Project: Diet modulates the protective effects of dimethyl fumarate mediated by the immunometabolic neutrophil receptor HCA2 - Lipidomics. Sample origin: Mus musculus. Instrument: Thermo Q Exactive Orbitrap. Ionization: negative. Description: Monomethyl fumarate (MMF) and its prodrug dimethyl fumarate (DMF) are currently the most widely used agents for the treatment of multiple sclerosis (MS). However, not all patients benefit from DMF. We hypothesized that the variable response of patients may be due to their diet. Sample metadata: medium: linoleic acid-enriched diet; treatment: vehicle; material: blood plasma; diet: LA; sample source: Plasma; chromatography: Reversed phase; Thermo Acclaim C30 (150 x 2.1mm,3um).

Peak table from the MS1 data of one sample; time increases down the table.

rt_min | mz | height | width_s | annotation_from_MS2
1.19 | 1529.846 | 3.4e6 | 5 |
1.19 | 1573.872 | 3.1e6 | 5 |
1.19 | 1617.896 | 3.0e6 | 5 |
1.19 | 1441.795 | 3.0e6 | 5 |
1.19 | 1485.821 | 2.8e6 | 5 |
1.19 | 1705.952 | 2.2e6 | 5 |
1.19 | 1662.929 | 2.2e6 | 9 |
1.32 | 269.088 | 3.4e6 | 9 |
1.40 | 335.047 | 2.1e6 | 8 |
1.40 | 351.012 | 1.9e6 | 11 |
1.40 | 357.029 | 1.3e6 | 8 |
1.45 | 329.030 | 5.6e6 | 12 | C16H9O8-
1.45 | 313.065 | 2.9e6 | 11 |
1.45 | 514.284 | 1.7e6 | 13 |
1.49 | 291.083 | 6.8e6 | 16 | EDTA, C10H16N2O8 [M-H]-
1.54 | 279.127 | 1.1e6 | 13 | C12H23O5S-
1.57 | 407.280 | 4.3e6 | 10 |
1.57 | 315.127 | 2.1e6 | 11 |
1.57 | 329.233 | 2.1e6 | 16 |
1.63 | 329.046 | 2.2e6 | 10 |
1.66 | 343.995 | 8.3e6 | 45 |
1.81 | 484.268 | 6.5e6 | 11 | LPC 12:0, C20H42NO7P [M+HCOO]-
1.81 | 424.247 | 1.4e6 | 11 |
2.03 | 377.270 | 2.4e6 | 11 |
2.29 | 562.315 | 4.4e6 | 12 | LPC 18:3, C26H48NO7P [M+HCOO]-
2.29 | 502.294 | 1.9e6 | 12 | C25H45NO7P-
2.32 | 512.299 | 2.8e7 | 12 | LPC 14:0, C22H46NO7P [M+HCOO]-
2.32 | 619.289 | 1.3e7 | 15 | LPI 20:4, C29H49O12P [M-H]-
2.32 | 452.278 | 5.4e6 | 12 |
2.32 | 391.285 | 1.1e6 | 12 |
2.32 | 979.601 | 1.1e6 | 12 |
2.41 | 595.288 | 1.5e6 | 12 | LPI 18:2, C27H49O12P [M-H]-
2.45 | 538.315 | 3.3e7 | 16 |
2.45 | 612.330 | 2.6e7 | 14 | LPC 22:6, C30H50NO7P [M+HCOO]-
2.45 | 552.309 | 1.8e7 | 14 | C29H47NO7P-
2.45 | 478.293 | 9.4e6 | 14 | C23H45NO7P-
2.45 | 1105.646 | 1.7e6 | 10 |
2.45 | 1031.632 | 1.4e6 | 10 |
2.50 | 1057.647 | 2.9e6 | 13 |
2.50 | 1081.646 | 2.6e6 | 13 |
2.53 | 1131.662 | 7.4e6 | 13 |
2.53 | 524.277 | 3.7e6 | 13 | LPE 22:6, C27H44NO7P [M-H]-
2.53 | 1155.662 | 2.3e6 | 11 |
2.53 | 632.356 | 2.1e6 | 13 |
2.59 | 588.330 | 9.7e7 | 13 | LPC 20:4, C28H50NO7P [M+HCOO]-
2.59 | 528.309 | 5.3e7 | 13 | C27H47NO7P-
2.59 | 303.232 | 4.1e6 | 16 |
2.59 | 1650.995 | 2.4e6 | 11 |
2.59 | 1175.647 | 1.5e6 | 13 |
2.59 | 1043.609 | 1.4e6 | 11 |
2.59 | 582.283 | 1.2e6 | 13 |
2.59 | 1694.983 | 1.1e6 | 13 |
2.62 | 1107.662 | 2.2e7 | 13 |
2.62 | 1626.991 | 6.5e6 | 11 |
2.62 | 608.356 | 5.3e6 | 15 |
2.62 | 2146.311 | 2.1e6 | 11 |
2.62 | 564.376 | 1.9e6 | 13 |
2.62 | 1127.687 | 1.1e6 | 15 |
2.68 | 564.330 | 2.7e8 | 15 | LPC 18:2, C26H50NO7P [M+HCOO]-
2.68 | 504.309 | 1.4e8 | 13 | C25H47NO7P-
2.68 | 1083.662 | 4.7e7 | 13 |
2.68 | 500.277 | 1.4e7 | 13 |
2.68 | 279.232 | 1.0e7 | 15 |
2.68 | 1602.991 | 8.5e6 | 13 |
2.68 | 558.283 | 5.6e6 | 15 |
2.68 | 1019.610 | 3.3e6 | 13 |
2.68 | 578.345 | 2.3e6 | 15 |
2.68 | 2122.317 | 2.2e6 | 10 |
2.68 | 1670.979 | 1.4e6 | 15 |
2.72 | 476.277 | 1.2e7 | 12 | LPE 18:2, C23H44NO7P [M-H]-
2.72 | 995.610 | 2.8e6 | 12 |
2.72 | 526.314 | 2.3e6 | 11 |
2.72 | 632.317 | 2.2e6 | 17 | C28H52NNaO11P-
2.72 | 1151.646 | 2.1e6 | 20 |
2.75 | 534.283 | 4.2e6 | 14 |
2.78 | 571.288 | 2.6e6 | 14 | LPI 16:0, C25H49O12P [M-H]-
2.82 | 621.304 | 4.7e6 | 14 | LPI 20:3, C29H51O12P [M-H]-
2.82 | 552.330 | 2.3e6 | 14 |
2.86 | 1059.662 | 1.4e6 | 15 |
2.90 | 590.346 | 3.8e7 | 26 | LPC 20:3, C28H52NO7P [M+HCOO]-
2.90 | 530.324 | 2.5e7 | 26 |
2.90 | 1110.681 | 1.7e6 | 17 |
2.95 | 614.346 | 1.7e7 | 15 | LPC 22:5, C30H52NO7P [M+HCOO]-
2.95 | 554.324 | 1.2e7 | 15 |
2.95 | 597.304 | 3.0e6 | 15 | LPI 18:1, C27H51O12P [M-H]-
2.95 | 305.248 | 2.0e6 | 24 |
2.95 | 1135.693 | 1.5e6 | 17 |
2.95 | 1159.693 | 1.2e6 | 11 |
3.00 | 526.293 | 1.5e6 | 12 |
3.11 | 540.330 | 3.2e8 | 15 |
3.11 | 480.309 | 1.0e8 | 15 |
3.11 | 1035.662 | 5.9e7 | 13 |
3.11 | 1530.992 | 1.3e7 | 13 |
3.11 | 1085.677 | 9.2e6 | 13 |
3.11 | 1557.008 | 5.7e6 | 15 |
3.11 | 255.233 | 5.3e6 | 13 |
3.11 | 584.356 | 4.4e6 | 13 |
3.11 | 1581.008 | 3.0e6 | 13 |
3.11 | 554.345 | 2.8e6 | 15 |
3.11 | 1598.981 | 2.3e6 | 10 |
3.11 | 1103.649 | 2.0e6 | 13 |
3.11 | 608.317 | 2.0e6 | 21 |
3.11 | 1079.688 | 1.5e6 | 10 |
3.17 | 1607.023 | 1.6e6 | 13 |
3.17 | 947.611 | 1.4e6 | 15 |
3.21 | 1061.678 | 2.7e7 | 18 |
3.21 | 452.277 | 9.7e6 | 14 | LPE 16:0, C21H44NO7P [M-H]-
3.21 | 1111.692 | 3.7e6 | 17 |
3.21 | 1068.721 | 2.0e6 | 14 |
3.21 | 616.361 | 1.5e6 | 17 | LPC 22:4, C30H54NO7P [M+HCOO]-
3.21 | 1129.664 | 1.4e6 | 21 |
3.21 | 2079.350 | 1.1e6 | 14 |
3.26 | 573.389 | 1.9e7 | 13 |
3.26 | 513.368 | 1.1e7 | 13 |
3.26 | 1583.022 | 6.3e6 | 14 |
3.26 | 1094.737 | 6.1e6 | 13 |
3.26 | 510.282 | 4.5e6 | 11 |
3.26 | 610.371 | 3.7e6 | 16 |
3.26 | 580.361 | 2.8e6 | 13 |
3.26 | 973.625 | 2.5e6 | 11 |
3.26 | 1616.082 | 2.1e6 | 10 |
3.26 | 2104.364 | 1.8e6 | 11 |
3.26 | 502.293 | 1.6e6 | 27 | LPE 20:3, C25H46NO7P [M-H]-
3.26 | 572.383 | 1.3e6 | 10 |
3.26 | 2106.367 | 1.1e6 | 8 |
3.26 | 288.292 | 1.0e6 | 13 |
3.30 | 566.345 | 2.8e8 | 13 |
3.30 | 506.324 | 1.5e8 | 13 |
3.30 | 1087.693 | 4.9e7 | 13 |
3.30 | 281.248 | 1.1e7 | 16 |
3.30 | 1609.038 | 1.1e7 | 10 |
3.30 | 1155.680 | 3.1e6 | 13 |
3.30 | 2130.379 | 2.8e6 | 10 |
3.35 | 485.337 | 6.3e6 | 13 |
3.35 | 999.641 | 2.3e6 | 13 |
3.35 | 1677.027 | 1.6e6 | 13 |
3.35 | 1006.685 | 1.6e6 | 8 |
3.35 | 473.281 | 1.3e6 | 8 |
3.38 | 478.293 | 1.1e7 | 13 |
3.38 | 536.298 | 4.0e6 | 13 |
3.38 | 543.340 | 2.9e6 | 28 |
3.38 | 634.333 | 2.5e6 | 16 | C28H54NNaO11P-
3.48 | 592.362 | 6.5e6 | 14 |
3.48 | 532.340 | 4.4e6 | 14 | C27H51NO7P-
3.53 | 655.422 | 4.2e6 | 11 |
3.62 | 554.346 | 3.0e6 | 20 |
3.62 | 466.330 | 2.5e6 | 14 | C23H49NO6P-
3.62 | 526.351 | 2.3e6 | 14 | C25H53NO8P-
3.62 | 494.325 | 1.4e6 | 14 | C24H49NO7P-
3.66 | 660.168 | 3.6e6 | 21 |
3.66 | 1229.331 | 1.3e6 | 19 |
3.71 | 570.172 | 2.3e6 | 21 |
3.71 | 492.346 | 1.7e6 | 14 |
3.71 | 552.367 | 1.4e6 | 14 |
3.71 | 602.162 | 1.4e6 | 21 |
3.76 | 599.320 | 1.3e7 | 11 | LPI 18:0, C27H53O12P [M-H]-
3.81 | 696.452 | 1.2e6 | 10 |
3.99 | 568.362 | 2.6e8 | 11 |
3.99 | 508.340 | 1.5e8 | 11 | C25H51NO7P-
3.99 | 1091.725 | 4.5e7 | 11 |
3.99 | 1615.086 | 1.2e7 | 9 |
3.99 | 283.264 | 1.2e7 | 11 |
3.99 | 1159.713 | 5.5e6 | 14 |
3.99 | 2138.443 | 4.9e6 | 9 |
3.99 | 1683.074 | 4.1e6 | 11 |
3.99 | 612.388 | 3.4e6 | 11 |
3.99 | 582.377 | 2.4e6 | 11 |
3.99 | 2206.430 | 2.2e6 | 11 |
3.99 | 1227.699 | 1.9e6 | 23 |
3.99 | 2661.797 | 1.4e6 | 7 |
3.99 | 2730.783 | 1.3e6 | 11 |
4.04 | 538.315 | 8.3e6 | 11 |
4.04 | 636.349 | 3.6e6 | 23 |
4.04 | 1751.060 | 1.4e6 | 16 |
4.07 | 480.309 | 1.6e7 | 12 |
4.07 | 594.377 | 7.8e6 | 10 |
4.07 | 534.356 | 5.9e6 | 10 |
4.07 | 1003.673 | 3.2e6 | 10 |
4.07 | 1117.741 | 2.3e6 | 11 |
4.15 | 704.338 | 1.2e6 | 26 |
4.41 | 522.359 | 1.1e6 | 10 | C26H53NO7P-
4.81 | 708.490 | 1.6e6 | 9 |
4.85 | 596.395 | 1.2e6 | 12 |
4.85 | 536.374 | 1.0e6 | 11 | C27H55NO7P-
4.87 | 666.437 | 2.0e6 | 12 | PC 24:0, C32H64NO8P [M+HCOO]-
4.87 | 606.416 | 1.1e6 | 12 |
4.99 | 1314.717 | 2.3e6 | 9 |
5.02 | 931.617 | 4.3e6 | 10 |
5.06 | 465.304 | 1.5e8 | 10 |
5.06 | 953.598 | 9.0e6 | 10 |
5.06 | 533.292 | 5.3e6 | 13 |
5.06 | 1021.586 | 2.6e6 | 10 |
5.06 | 1441.890 | 2.1e6 | 9 |
5.06 | 343.995 | 1.9e6 | 13 |
5.06 | 1089.573 | 1.7e6 | 10 |
5.06 | 601.279 | 1.7e6 | 13 |
5.06 | 550.282 | 1.5e6 | 13 |
5.09 | 577.318 | 1.3e6 | 15 |
5.09 | 669.267 | 1.1e6 | 13 |
5.18 | 752.515 | 1.2e6 | 9 |
5.21 | 913.586 | 1.1e6 | 8 |
5.23 | 915.601 | 4.9e6 | 10 |
5.23 | 961.607 | 1.2e6 | 10 |
5.23 | 951.578 | 1.1e6 | 10 |
5.30 | 508.357 | 1.6e6 | 11 |
5.69 | 605.407 | 4.4e6 | 13 | C35H57O8-
5.72 | 691.504 | 9.7e6 | 14 | C36H72N2O8P-
5.72 | 631.483 | 5.6e6 | 14 | C34H68N2O6P-
5.72 | 762.535 | 4.0e6 | 11 |
5.77 | 736.520 | 1.4e8 | 11 |
5.77 | 804.507 | 9.6e6 | 14 |
5.77 | 872.495 | 3.0e6 | 11 |
5.77 | 1497.031 | 2.2e6 | 9 |
5.77 | 940.483 | 1.9e6 | 14 |
5.77 | 1564.013 | 1.2e6 | 9 |
5.77 | 821.497 | 1.1e6 | 11 |
5.83 | 694.467 | 4.5e6 | 12 | PC 26:0, C34H68NO8P [M+HCOO]-
5.83 | 634.446 | 1.6e6 | 12 |
5.83 | 1008.470 | 1.2e6 | 14 |
5.88 | 1342.749 | 3.3e6 | 11 |
5.88 | 717.520 | 2.2e6 | 11 |
6.15 | 560.436 | 1.7e6 | 11 |
6.21 | 746.500 | 1.6e6 | 13 |
6.21 | 780.547 | 1.1e6 | 11 |
6.30 | 604.463 | 1.9e6 | 11 |
6.39 | 704.533 | 2.0e6 | 10 | C38H75NO10 [M-H]-
6.39 | 750.538 | 1.7e6 | 11 |
6.52 | 829.489 | 1.1e6 | 12 | PI 34:4, C43H75O13P [M-H]-
6.54 | 574.452 | 1.3e7 | 9 |
6.72 | 618.478 | 2.1e6 | 10 |
6.84 | 830.499 | 1.3e6 | 13 | C46H74NO10P [M-H]-
6.92 | 719.535 | 2.4e7 | 13 | SM 32:1;O2, C37H75N2O6P [M+HCOO]-
6.92 | 659.513 | 1.2e7 | 13 |
6.92 | 787.522 | 2.8e6 | 13 | C39H77N2NaO10P-
6.92 | 855.508 | 1.7e6 | 13 |
6.92 | 923.497 | 1.2e6 | 13 |
6.97 | 822.529 | 4.9e6 | 13 | PC 36:6, C44H76NO8P [M+HCOO]-
6.97 | 686.521 | 1.1e6 | 11 | C38H72NO9-
7.01 | 764.550 | 2.3e7 | 14 |
7.01 | 832.538 | 2.1e6 | 11 |
7.06 | 790.485 | 1.1e6 | 13 | C38H74NNaO12P-
7.10 | 1370.778 | 1.8e7 | 11 |
7.10 | 722.498 | 1.5e7 | 16 | PC 28:0, C36H72NO8P [M+HCOO]-
7.10 | 662.477 | 4.9e6 | 16 |
7.10 | 848.545 | 4.8e6 | 20 | PC 38:7, C46H78NO8P [M+HCOO]-
7.10 | 898.561 | 4.1e6 | 13 | PC 42:10, C50H80NO8P [M+HCOO]-
7.10 | 1438.766 | 1.8e6 | 13 |
7.14 | 745.550 | 1.7e7 | 14 | C40H78N2O8P-
7.19 | 748.514 | 9.7e6 | 14 | PC 30:1, C38H74NO8P [M+HCOO]-
7.19 | 685.529 | 6.3e6 | 14 | C38H74N2O6P-
7.19 | 688.492 | 2.3e6 | 14 |
7.19 | 813.538 | 1.8e6 | 17 | C41H79N2NaO10P-
7.19 | 881.523 | 1.3e6 | 14 |
7.29 | 798.530 | 1.8e7 | 13 | PC 34:4, C42H76NO8P [M+HCOO]-
7.29 | 738.509 | 2.7e6 | 13 |
7.29 | 866.517 | 1.4e6 | 17 | C44H78NNaO12P-
7.34 | 670.527 | 1.5e6 | 11 | C38H72NO8-
7.34 | 716.533 | 1.3e6 | 11 |
7.42 | 874.561 | 1.0e7 | 14 |
7.42 | 588.467 | 6.5e6 | 14 |
7.42 | 652.456 | 1.3e6 | 14 | LPC 24:0, C32H66NO7P [M+HCOO]-
7.42 | 942.548 | 1.0e6 | 17 |
7.47 | 824.545 | 1.5e7 | 17 | PC 36:5, C44H78NO8P [M+HCOO]-
7.47 | 764.525 | 1.7e6 | 17 |
7.47 | 892.532 | 1.2e6 | 17 | C46H80NNaO12P-
7.51 | 774.529 | 4.3e7 | 13 | PC 32:2, C40H76NO8P [M+HCOO]-
7.51 | 714.508 | 7.8e6 | 13 |
7.51 | 842.517 | 3.0e6 | 13 | C42H78NNaO12P-
7.51 | 910.504 | 1.7e6 | 13 |
7.51 | 1504.058 | 1.1e6 | 13 |
7.58 | 881.519 | 5.3e6 | 13 | PI 38:6, C47H79O13P [M-H]-
7.58 | 1472.826 | 1.0e6 | 13 |
7.63 | 849.548 | 1.4e6 | 17 |
7.68 | 800.545 | 3.1e7 | 23 | PC 34:3, C42H78NO8P [M+HCOO]-
7.68 | 733.551 | 8.9e6 | 13 |
7.68 | 740.524 | 4.3e6 | 23 | C41H76NO8P [M-H]-
7.68 | 673.529 | 3.6e6 | 13 |
7.68 | 868.532 | 2.1e6 | 20 | C44H80NNaO12P-
7.68 | 765.577 | 1.3e6 | 13 |
7.68 | 936.520 | 1.1e6 | 20 |
7.68 | 1271.747 | 1.0e6 | 13 |
7.73 | 850.561 | 3.4e7 | 17 | PC 38:6, C46H80NO8P [M+HCOO]-
7.73 | 807.503 | 3.9e6 | 17 | PI 32:1, C41H77O13P [M-H]-
7.73 | 918.549 | 2.7e6 | 17 | C48H82NNaO12P-
7.73 | 790.541 | 2.7e6 | 17 |
7.73 | 786.508 | 1.6e6 | 14 |
7.73 | 736.490 | 1.3e6 | 11 | PE 36:5, C41H72NO8P [M-H]-
7.79 | 778.569 | 3.7e6 | 17 |
7.79 | 986.536 | 1.5e6 | 17 |
7.86 | 732.564 | 8.2e6 | 17 |
7.91 | 857.519 | 7.8e7 | 14 |
7.91 | 925.507 | 5.6e6 | 14 |
7.91 | 763.562 | 3.0e6 | 14 |
7.91 | 993.495 | 1.9e6 | 14 |
7.91 | 1716.043 | 1.2e6 | 10 |
7.97 | 1639.079 | 1.6e6 | 12 |
8.02 | 826.562 | 6.0e7 | 16 |
8.02 | 883.535 | 2.9e7 | 16 |
8.02 | 766.540 | 6.7e6 | 16 |
8.02 | 894.549 | 4.0e6 | 16 |
8.02 | 951.522 | 2.1e6 | 16 | C48H81NaO15P-
8.02 | 962.536 | 1.8e6 | 23 |
8.02 | 1608.120 | 1.7e6 | 14 |
8.02 | 1665.095 | 1.3e6 | 14 |
8.06 | 900.577 | 3.4e6 | 23 | PC 42:9, C50H82NO8P [M+HCOO]-
8.06 | 812.546 | 2.7e6 | 13 |
8.13 | 833.520 | 1.6e7 | 13 |
8.13 | 716.570 | 2.6e6 | 11 |
8.13 | 762.575 | 1.9e6 | 11 |
8.13 | 901.509 | 1.6e6 | 13 |
8.24 | 820.515 | 2.7e6 | 13 |
8.24 | 860.539 | 2.0e6 | 13 |
8.24 | 838.562 | 1.3e6 | 20 |
8.30 | 788.546 | 7.2e6 | 16 |
8.30 | 868.533 | 2.0e6 | 13 |
8.30 | 1173.762 | 1.9e6 | 12 |
8.30 | 784.551 | 1.0e6 | 16 |
8.30 | 936.521 | 1.0e6 | 13 |
8.35 | 800.546 | 2.2e7 | 20 | PC 34:3, C42H78NO8P [M+HCOO]-
8.35 | 1175.777 | 7.3e6 | 12 | C73H107O12-
8.40 | 986.535 | 1.5e6 | 16 |
8.40 | 1606.105 | 1.3e6 | 16 |
8.45 | 850.561 | 2.4e8 | 17 | PC 38:6, C46H80NO8P [M+HCOO]-
8.45 | 790.540 | 2.2e7 | 17 |
8.45 | 1553.126 | 1.5e7 | 17 |
8.45 | 1656.121 | 1.1e7 | 13 |
8.45 | 918.548 | 5.7e6 | 17 | C48H82NNaO12P-
8.45 | 815.556 | 3.6e6 | 20 |
8.45 | 1621.114 | 2.7e6 | 17 |
8.45 | 814.561 | 2.7e6 | 20 |
8.45 | 2358.677 | 2.6e6 | 10 |
8.45 | 829.568 | 2.5e6 | 17 |
8.45 | 864.576 | 2.5e6 | 17 | C47H82NO8P [M+HCOO]-
8.45 | 1724.108 | 2.2e6 | 13 |
8.45 | 2256.689 | 2.2e6 | 14 |
8.45 | 894.587 | 1.7e6 | 17 |
8.45 | 2427.668 | 1.7e6 | 10 |
8.45 | 761.583 | 1.3e6 | 14 |
8.45 | 2461.669 | 1.3e6 | 10 |
8.45 | 602.482 | 1.1e6 | 13 |
8.51 | 747.567 | 1.4e8 | 14 |
8.51 | 687.545 | 4.9e7 | 14 |
8.51 | 1450.132 | 5.1e6 | 14 |
8.51 | 714.553 | 3.7e6 | 14 |
8.51 | 760.558 | 2.4e6 | 14 |
8.57 | 876.576 | 5.7e7 | 18 | PC 40:7, C48H82NO8P [M+HCOO]-
8.57 | 750.530 | 3.2e7 | 18 | PC 30:0, C38H76NO8P [M+HCOO]-
8.57 | 859.534 | 5.2e6 | 18 | PI 36:3, C45H81O13P [M-H]-
8.57 | 816.556 | 5.1e6 | 21 |
8.57 | 884.538 | 2.9e6 | 15 |
8.57 | 1682.136 | 2.7e6 | 18 |
8.57 | 1579.143 | 2.3e6 | 15 |
8.57 | 1557.084 | 1.6e6 | 20 |
8.57 | 820.572 | 1.6e6 | 25 |
8.63 | 796.514 | 7.6e6 | 18 |
8.63 | 690.508 | 6.9e6 | 18 | C37H73NO8P-
8.63 | 944.564 | 2.1e6 | 18 | C50H84NNaO12P-
8.69 | 782.638 | 2.9e7 | 14 |
8.69 | 722.617 | 7.2e6 | 14 |
8.69 | 1398.810 | 4.1e6 | 14 | C67H120N3O27-
8.69 | 753.542 | 3.4e6 | 14 |
8.69 | 1582.096 | 1.5e6 | 24 |
8.69 | 850.628 | 1.4e6 | 24 |
8.69 | 781.632 | 1.2e6 | 14 |
8.75 | 776.546 | 1.4e8 | 17 |
8.75 | 716.524 | 2.5e7 | 17 |
8.75 | 822.530 | 6.3e6 | 14 |
8.75 | 1508.090 | 6.0e6 | 14 |
8.75 | 844.533 | 3.8e6 | 14 |
8.75 | 871.535 | 2.5e6 | 21 | PI 37:4, C46H81O13P [M-H]-
8.75 | 1424.825 | 1.1e6 | 14 |
8.80 | 773.582 | 3.6e6 | 14 | SM 36:2;O2, C41H81N2O6P [M+HCOO]-
8.80 | 1409.061 | 3.0e6 | 11 |
8.80 | 627.500 | 3.0e6 | 14 |
8.80 | 1626.091 | 1.4e6 | 14 |
8.80 | 713.561 | 1.3e6 | 14 | C40H78N2O6P-
8.80 | 1535.109 | 1.1e6 | 39 |
8.86 | 826.562 | 5.3e8 | 18 |
8.86 | 766.540 | 6.4e7 | 18 |
8.86 | 1608.120 | 4.8e7 | 14 |
8.86 | 1558.105 | 1.3e7 | 14 |
8.86 | 762.509 | 1.0e7 | 14 | PE 38:6, C43H74NO8P [M-H]-
8.86 | 894.548 | 6.6e6 | 18 |
8.86 | 2389.672 | 6.1e6 | 14 |
8.86 | 840.576 | 5.2e6 | 18 |
8.86 | 870.587 | 3.1e6 | 18 |
8.86 | 1676.108 | 3.0e6 | 14 |
8.86 | 2339.659 | 2.1e6 | 14 |
8.86 | 767.486 | 1.2e6 | 18 | C42H72O10P-
8.92 | 740.547 | 3.6e7 | 15 |
8.92 | 1634.135 | 1.6e7 | 15 |
8.92 | 2416.689 | 4.4e6 | 15 |
8.92 | 739.541 | 2.2e6 | 15 |
8.92 | 772.514 | 2.1e6 | 15 |
8.92 | 2365.674 | 1.6e6 | 18 |
8.92 | 816.532 | 1.0e6 | 15 |
8.98 | 852.576 | 1.6e8 | 15 | PC 38:5, C46H82NO8P [M+HCOO]-
8.98 | 792.557 | 1.4e7 | 15 |
8.98 | 698.558 | 8.2e6 | 15 | C40H76NO8-
8.98 | 1660.153 | 4.7e6 | 15 |
